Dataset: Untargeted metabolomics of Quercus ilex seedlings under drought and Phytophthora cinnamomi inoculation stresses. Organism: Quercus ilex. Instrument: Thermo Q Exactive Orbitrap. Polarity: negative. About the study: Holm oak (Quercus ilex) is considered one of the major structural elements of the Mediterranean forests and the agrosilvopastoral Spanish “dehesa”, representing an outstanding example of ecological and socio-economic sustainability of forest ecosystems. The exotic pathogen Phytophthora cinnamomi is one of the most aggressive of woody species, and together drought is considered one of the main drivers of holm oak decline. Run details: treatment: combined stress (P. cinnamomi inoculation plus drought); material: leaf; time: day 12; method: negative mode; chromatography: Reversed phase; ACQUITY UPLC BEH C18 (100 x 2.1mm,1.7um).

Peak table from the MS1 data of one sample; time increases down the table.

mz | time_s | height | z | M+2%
521.9129 | 462 | 4.3e5 | - | -
655.1694 | 462 | 4.0e5 | 1 | -
563.2347 | 463 | 1.3e6 | 1 | -
565.2650 | 463 | 6.7e5 | - | -
329.0664 | 463 | 5.5e5 | - | -
775.3173 | 463 | 4.1e5 | - | -
559.2755 | 464 | 2.3e6 | 1 | -
577.2859 | 464 | 1.9e6 | 1 | -
443.2284 | 464 | 8.3e5 | - | -
655.3326 | 464 | 5.3e5 | 1 | -
627.2631 | 464 | 4.8e5 | 1 | -
113.5572 | 464 | 4.3e5 | - | -
551.2485 | 464 | 3.8e5 | - | -
483.1862 | 465 | 2.0e6 | 1 | -
209.0816 | 465 | 8.6e5 | - | -
561.2916 | 465 | 8.0e5 | 1 | -
467.1706 | 465 | 3.8e5 | - | -
697.4160 | 465 | 3.7e5 | - | -
537.2910 | 466 | 8.6e5 | - | -
780.0441 | 466 | 5.6e5 | 2 | -
553.2863 | 466 | 4.7e5 | - | -
221.0818 | 466 | 4.2e5 | - | -
403.2697 | 466 | 3.8e5 | - | -
283.1548 | 466 | 3.6e5 | - | -
473.2729 | 466 | 2.9e6 | 1 | -
495.1871 | 466 | 1.8e6 | 1 | -
315.1811 | 466 | 5.2e5 | - | -
629.2803 | 466 | 4.4e5 | - | -
637.2109 | 467 | 1.6e6 | 1 | -
337.1630 | 467 | 1.4e6 | - | -
491.2316 | 467 | 8.9e5 | 1 | -
271.1551 | 467 | 5.4e5 | - | -
799.1873 | 467 | 5.2e5 | 1 | -
573.2907 | 467 | 4.5e5 | - | -
110.9757 | 468 | 3.6e6 | - | -
615.3018 | 469 | 3.5e6 | 1 | 6
361.1865 | 469 | 2.4e6 | 1 | -
173.1181 | 469 | 1.9e6 | - | -
445.2441 | 469 | 1.3e6 | - | -
683.2888 | 469 | 6.2e5 | - | -
241.1057 | 469 | 4.5e5 | - | -
795.2865 | 469 | 3.7e5 | - | -
215.1286 | 470 | 1.3e6 | - | -
532.2184 | 470 | 9.7e5 | 1 | -
415.2331 | 470 | 8.4e5 | 1 | -
112.9817 | 471 | 2.5e6 | - | -
597.2914 | 471 | 1.9e6 | 1 | -
529.2263 | 471 | 1.6e6 | 1 | -
114.9896 | 471 | 1.6e6 | - | -
836.5859 | 471 | 5.4e5 | 2 | -
513.2326 | 471 | 4.8e5 | 1 | -
491.2857 | 471 | 4.0e5 | - | -
665.2791 | 471 | 3.6e5 | - | -
605.2795 | 471 | 3.5e5 | - | -
221.9466 | 471 | 2.9e6 | - | -
477.1764 | 471 | 2.3e6 | 1 | -
537.2160 | 471 | 9.6e5 | - | -
435.2235 | 471 | 9.0e5 | 1 | -
631.2025 | 471 | 6.8e5 | - | -
423.2229 | 471 | 5.9e5 | - | -
635.3058 | 471 | 4.8e5 | 1 | -
503.2110 | 471 | 4.8e5 | - | -
601.3227 | 471 | 4.3e5 | - | -
113.5568 | 471 | 3.9e5 | - | -
581.2229 | 471 | 3.6e5 | - | -
549.2548 | 472 | 1.8e6 | 1 | -
739.1665 | 472 | 1.6e6 | 1 | -
567.3380 | 472 | 4.8e5 | - | -
467.1707 | 472 | 4.0e5 | - | -
160.9354 | 472 | 3.6e5 | - | -
145.9307 | 473 | 6.0e5 | - | -
513.1761 | 473 | 4.8e5 | - | -
397.2259 | 474 | 4.2e5 | - | -
507.2440 | 475 | 5.4e5 | - | -
593.2809 | 475 | 4.3e5 | - | -
475.2184 | 475 | 3.8e5 | - | -
587.2487 | 475 | 3.7e5 | - | -
112.9816 | 475 | 2.6e6 | - | -
406.2889 | 475 | 8.1e5 | - | -
110.9757 | 476 | 3.6e6 | - | -
517.2285 | 476 | 2.0e6 | 1 | -
114.9339 | 477 | 1.3e6 | - | -
613.1921 | 477 | 1.1e6 | 1 | 15
525.2332 | 477 | 6.1e5 | - | -
637.2841 | 477 | 4.1e5 | - | -
677.1505 | 478 | 3.3e6 | 1 | 9
481.2289 | 478 | 2.1e6 | 1 | 28
791.1438 | 478 | 1.3e6 | 1 | -
571.2755 | 478 | 5.8e5 | - | -
495.1870 | 478 | 5.6e5 | 1 | -
475.2886 | 479 | 4.1e6 | 1 | 5
445.2440 | 479 | 2.0e6 | 1 | -
577.2861 | 479 | 1.7e6 | 1 | -
493.2473 | 479 | 1.2e6 | 1 | -
459.2728 | 479 | 5.6e5 | - | -
607.2755 | 479 | 5.5e5 | - | -
397.2722 | 479 | 5.2e5 | - | -
739.1665 | 480 | 1.6e6 | 1 | 15
529.3013 | 480 | 1.1e6 | 1 | -
563.3066 | 480 | 5.9e5 | 1 | -
577.2646 | 480 | 5.7e5 | 1 | -
273.2070 | 480 | 4.3e5 | - | -
305.0816 | 481 | 1.0e6 | - | -
102.9567 | 481 | 9.9e5 | - | -
443.1922 | 481 | 7.4e5 | - | -
483.2445 | 481 | 5.0e5 | - | -
193.0868 | 482 | 2.0e6 | - | -
114.9896 | 482 | 1.6e6 | - | -
307.0796 | 482 | 8.0e5 | - | -
769.1771 | 482 | 4.9e5 | - | -
227.1287 | 483 | 3.2e6 | - | -
637.3225 | 483 | 8.7e5 | 1 | -
249.1115 | 483 | 4.5e5 | - | -
511.2542 | 484 | 1.2e6 | 1 | 12
405.2854 | 484 | 2.8e6 | 1 | -
601.3227 | 484 | 1.6e6 | 1 | -
395.2046 | 484 | 1.4e6 | - | -
310.1633 | 484 | 1.3e6 | - | -
216.9282 | 484 | 9.4e5 | - | -
473.2729 | 484 | 6.9e5 | 1 | -
549.2542 | 484 | 5.3e5 | - | -
463.1924 | 484 | 5.0e5 | - | -
505.3020 | 484 | 4.3e5 | 1 | -
639.3382 | 485 | 1.8e6 | 1 | -
597.1973 | 485 | 1.7e6 | 1 | -
739.1665 | 485 | 6.5e5 | - | -
113.5578 | 485 | 3.8e5 | - | -
112.4172 | 485 | 3.6e5 | - | -
445.2441 | 486 | 8.6e5 | - | -
337.2017 | 487 | 5.3e5 | - | -
841.1982 | 488 | 6.2e5 | 1 | -
425.2519 | 488 | 6.1e5 | 1 | -
763.3881 | 488 | 3.5e6 | 1 | 12
781.3469 | 488 | 1.1e6 | 1 | 21
110.9757 | 489 | 4.1e6 | - | -
495.2444 | 489 | 6.1e5 | - | -
581.2962 | 489 | 6.1e5 | 1 | -
101.9336 | 490 | 2.6e6 | - | -
78.9589 | 490 | 2.0e6 | - | -
99.9256 | 491 | 8.3e5 | - | -
715.2966 | 491 | 4.4e5 | 1 | -
118.9266 | 492 | 7.2e5 | - | -
611.2700 | 492 | 3.8e5 | - | -
371.9004 | 492 | 3.5e5 | - | -
669.3853 | 493 | 1.1e6 | 1 | -
102.9567 | 493 | 7.9e5 | - | -
389.2905 | 493 | 1.4e6 | 1 | -
671.4005 | 493 | 7.9e5 | 1 | -
251.1285 | 493 | 6.7e5 | - | -
841.4584 | 493 | 6.6e5 | - | -
565.2857 | 493 | 6.0e5 | - | -
173.1181 | 493 | 5.0e5 | - | -
781.1769 | 494 | 3.6e6 | 1 | -
112.9818 | 494 | 2.7e6 | - | -
98.9390 | 494 | 7.9e5 | - | -
575.2703 | 494 | 4.3e5 | 1 | -
112.9817 | 495 | 3.0e6 | - | -
443.2283 | 495 | 7.3e5 | 1 | -
611.1767 | 495 | 6.7e5 | - | -
709.3798 | 496 | 4.6e5 | 1 | -
473.2729 | 497 | 1.1e6 | 1 | -
359.2797 | 497 | 5.8e5 | - | -
599.3070 | 497 | 1.3e6 | 1 | -
696.4039 | 497 | 1.2e6 | - | -
711.3955 | 497 | 6.2e5 | - | -
196.8947 | 497 | 4.1e5 | - | -
113.0249 | 498 | 7.8e5 | - | -
601.3227 | 498 | 6.9e5 | 1 | -
407.3013 | 499 | 1.1e6 | 1 | -
101.9338 | 500 | 2.8e6 | - | -
553.3591 | 500 | 8.7e5 | 1 | -
399.2361 | 501 | 1.8e6 | - | -
297.0468 | 501 | 1.1e6 | - | -
895.1701 | 501 | 6.1e5 | - | -
467.2238 | 501 | 5.0e5 | - | -
429.2258 | 501 | 4.8e5 | - | -
761.3726 | 502 | 3.0e6 | 1 | -
595.2757 | 502 | 2.2e6 | 1 | -
229.1444 | 502 | 9.3e5 | - | -
363.2749 | 502 | 6.9e5 | - | -
779.3290 | 502 | 6.3e5 | 1 | -
663.2633 | 502 | 5.3e5 | - | -
397.2204 | 502 | 1.6e6 | - | -
579.3019 | 502 | 1.1e6 | 1 | -
77.2695 | 502 | 9.7e5 | - | -
831.3757 | 502 | 9.3e5 | 1 | -
685.3726 | 502 | 8.5e5 | 1 | -
77.2682 | 502 | 6.9e5 | - | -
429.0502 | 502 | 6.3e5 | 1 | -
465.2079 | 502 | 4.7e5 | - | -
815.3598 | 502 | 3.8e5 | - | -
427.2099 | 502 | 3.8e5 | - | -
77.3810 | 502 | 3.5e5 | - | -
781.3468 | 503 | 2.2e6 | 1 | 20
355.2487 | 503 | 1.4e6 | 1 | -
747.3721 | 503 | 1.3e6 | 1 | -
207.1389 | 503 | 8.8e5 | - | -
327.2174 | 503 | 7.4e5 | - | -
715.2969 | 503 | 6.0e5 | 1 | -
248.9496 | 503 | 5.6e5 | - | -
